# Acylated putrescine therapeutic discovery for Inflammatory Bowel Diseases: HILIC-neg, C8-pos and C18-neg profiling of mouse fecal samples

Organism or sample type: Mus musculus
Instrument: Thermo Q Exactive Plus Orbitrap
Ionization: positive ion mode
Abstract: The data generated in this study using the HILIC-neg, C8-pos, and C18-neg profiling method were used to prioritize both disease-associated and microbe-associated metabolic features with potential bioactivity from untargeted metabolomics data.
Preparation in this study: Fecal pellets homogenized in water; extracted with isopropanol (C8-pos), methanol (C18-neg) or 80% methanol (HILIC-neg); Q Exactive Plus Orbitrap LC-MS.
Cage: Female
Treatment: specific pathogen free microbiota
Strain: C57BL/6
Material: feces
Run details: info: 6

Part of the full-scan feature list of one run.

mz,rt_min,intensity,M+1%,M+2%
236.071,0.52,6.2e6,11,5
268.176,0.56,9.3e6,13,-
265.111,0.57,6.3e6,12,5
346.089,0.57,2.6e6,15,7
276.084,0.57,2.2e6,-,-
222.019,0.59,5.7e6,5,7
260.110,0.59,4.0e6,9,-
330.115,0.59,3.6e6,12,-
356.218,0.59,1.9e6,19,-
243.134,0.60,2.1e6,12,-
267.134,0.61,2.0e6,17,-
261.094,0.61,2.0e6,11,-
227.139,0.62,7.8e6,12,-
398.228,0.62,3.2e6,21,-
308.197,0.62,7.0e6,16,-
244.079,0.62,5.3e6,9,-
311.121,0.62,4.1e6,14,-
271.122,0.63,4.5e6,12,4
434.189,0.63,2.7e6,20,10
307.176,0.69,4.0e6,16,20
407.229,0.69,2.8e6,-,-
324.192,0.69,2.5e6,17,-
359.163,0.69,2.5e6,29,-
322.212,0.69,2.3e6,20,-
613.283,0.69,1.2e7,32,9
335.208,0.69,3.6e6,15,10
593.334,0.69,2.6e6,39,-
297.145,0.69,2.4e6,15,18
505.279,0.69,2.0e6,-,-
533.326,0.70,7.4e6,30,5
480.278,0.70,3.6e6,28,-
229.155,0.70,2.7e6,13,-
516.300,0.70,3.8e6,29,-
549.291,0.70,2.7e6,32,-
621.313,0.70,1.9e6,37,-
541.266,0.70,1.9e6,33,-
230.042,0.74,1.9e6,-,-
244.079,0.76,1.9e6,9,-
335.208,2.70,2.0e6,19,-
236.071,2.74,7.8e6,-,-
541.266,3.12,3.3e6,31,7
505.279,3.12,2.2e6,25,-
323.206,3.23,2.3e6,16,-
593.333,3.23,1.9e6,39,-
611.267,3.27,2.2e6,31,-
563.321,3.32,3.8e6,27,3
472.312,3.37,1.8e6,23,4
603.302,3.43,2.4e6,32,7
613.282,3.43,3.0e7,31,9
398.274,3.44,9.9e6,20,3
381.248,3.45,2.6e6,19,4
489.306,3.46,7.5e6,29,5
511.289,3.46,3.2e6,28,4
585.291,3.48,5.5e6,33,8
412.236,3.48,3.3e6,18,4
607.273,3.48,2.4e6,39,9
480.277,3.48,1.1e7,27,3
498.288,3.48,3.4e6,31,-
538.281,3.48,2.2e6,-,-
442.300,3.48,2.0e6,21,-
462.267,3.48,1.9e6,33,-
533.325,3.48,1.9e7,31,4
516.299,3.48,1.3e7,29,4
244.190,3.50,3.7e6,15,-
226.180,3.50,1.2e7,14,-
266.172,3.51,4.4e6,14,-
486.327,3.51,3.0e6,24,-
282.204,3.53,6.2e6,-,-
530.353,3.53,2.3e6,23,5
442.316,3.56,4.7e6,26,4
456.316,3.60,2.7e7,25,4
506.278,3.60,7.9e6,30,3
461.272,3.61,1.9e6,23,-
266.172,3.61,8.7e6,15,-
226.180,3.62,2.1e7,15,1
244.190,3.62,6.5e6,14,-
500.342,3.62,3.3e6,25,5
597.287,3.62,1.9e6,30,8
282.204,3.64,8.2e6,15,-
544.369,3.64,3.0e6,30,6
228.196,3.64,2.7e7,14,1
588.395,3.65,2.1e6,30,6
276.196,3.65,5.8e6,22,2
512.273,3.65,4.5e6,33,-
490.291,3.66,8.2e6,28,5
466.316,3.68,5.0e6,32,4
331.002,3.68,2.3e6,9,11
327.008,3.68,7.3e6,11,91
514.358,3.72,4.0e7,26,5
258.206,3.72,5.1e6,16,-
361.284,3.73,6.6e6,22,3
488.275,3.73,3.1e6,-,-
395.290,3.73,2.6e6,18,-
597.328,3.73,2.3e6,34,-
519.314,3.73,2.2e6,24,-
379.295,3.73,1.4e7,24,3
442.316,3.73,5.7e6,28,5
558.384,3.73,3.7e6,27,9
428.300,3.73,3.4e6,23,-
646.436,3.75,2.0e6,-,-
615.315,3.75,9.1e6,38,-
591.317,3.75,7.9e6,39,-
602.410,3.75,2.6e6,37,-
595.349,3.76,4.5e7,39,7
593.333,3.76,3.3e7,38,-
617.330,3.76,2.8e7,39,9
653.401,3.76,2.4e6,37,-
533.325,3.76,6.7e6,26,6
383.326,3.76,2.4e6,25,-
815.566,3.77,2.4e7,54,-
424.305,3.77,1.1e8,27,-
389.268,3.77,2.2e7,-,-
372.261,3.77,3.3e6,-,-
465.332,3.77,2.7e6,28,-
335.236,3.77,2.6e6,30,-
353.247,3.78,2.0e7,27,-
830.577,3.78,1.1e7,47,-
835.532,3.78,7.9e6,52,-
813.550,3.78,4.0e6,59,-
556.330,3.78,2.5e6,37,-
837.547,3.79,2.8e7,52,-
832.592,3.79,7.5e6,48,-
390.272,3.79,6.6e6,-,-
506.278,3.79,4.2e6,27,-
407.279,3.81,5.2e7,25,-
258.206,3.81,5.4e6,13,-
480.314,3.81,2.7e6,32,-
409.313,3.81,2.2e6,-,-
274.274,3.81,1.0e7,21,-
429.260,3.81,8.1e6,25,-
482.329,3.81,2.6e6,-,-
572.400,3.82,3.4e7,31,6
855.559,3.82,4.6e6,-,-
430.316,3.82,3.1e6,-,-
371.258,3.83,1.2e7,-,-
616.426,3.83,3.5e6,28,-
577.355,3.83,2.6e6,31,-
405.300,3.83,2.0e6,23,-
425.289,3.83,1.9e6,-,-
409.295,3.84,1.4e7,26,-
799.571,3.84,6.7e6,59,-
343.263,3.84,3.9e6,28,-
1040.698,3.84,2.2e6,106,-
468.332,3.84,1.9e6,37,-
833.576,3.84,1.8e6,-,-
373.273,3.84,4.4e8,26,4
355.263,3.84,2.0e8,27,3
817.582,3.84,1.7e8,55,16
337.252,3.84,1.2e7,29,5
408.310,3.84,8.2e6,-,-
834.609,3.84,7.4e6,52,14
847.547,3.84,2.5e6,73,-
660.452,3.84,2.4e6,31,-
856.563,3.84,2.2e6,-,-
447.271,3.84,2.1e6,-,-
426.321,3.85,6.6e8,27,4
391.284,3.85,2.0e8,27,4
839.563,3.85,9.8e7,56,16
313.216,3.85,2.8e6,21,-
345.279,3.85,2.3e6,21,-
836.555,3.85,3.8e6,106,-
381.310,3.85,3.7e6,31,-
431.276,3.85,4.1e7,26,3
221.117,3.85,2.8e6,19,-
277.179,3.85,2.0e6,-,-
447.250,3.85,1.9e6,38,-
494.347,3.86,6.2e6,38,-
555.309,3.86,2.2e6,44,-
288.289,3.87,4.1e7,18,2
228.196,3.87,1.9e7,15,-
803.565,3.87,2.8e6,48,21
385.342,3.87,2.6e6,27,-
825.547,3.88,4.3e6,58,16
498.324,3.88,3.0e6,32,-
359.257,3.88,2.7e6,33,-
296.219,3.88,2.6e6,19,-
242.211,3.88,2.2e6,15,-
412.305,3.88,1.2e7,26,-
230.248,3.88,3.3e6,14,-
341.247,3.88,3.1e6,30,-
279.231,3.89,5.0e6,20,-
300.289,3.89,1.8e6,-,-
244.263,3.91,2.7e6,20,-
632.448,3.91,2.2e6,23,-
281.247,3.91,2.0e6,20,-
294.206,3.91,2.0e6,21,-
630.442,3.92,2.6e7,34,-
456.331,3.92,1.1e7,28,5
430.888,3.93,3.7e6,13,80
674.468,3.93,2.7e6,34,9
428.891,3.93,2.0e6,-,-
304.284,3.93,7.4e6,18,-
236.071,3.93,3.0e6,-,-
343.295,3.93,3.7e6,24,-
304.299,3.94,2.8e6,23,-
442.352,3.96,7.4e6,28,5
702.406,3.96,2.4e6,44,14
410.326,3.98,6.6e6,26,-
832.592,4.00,6.3e6,53,-
837.548,4.00,4.0e6,58,-
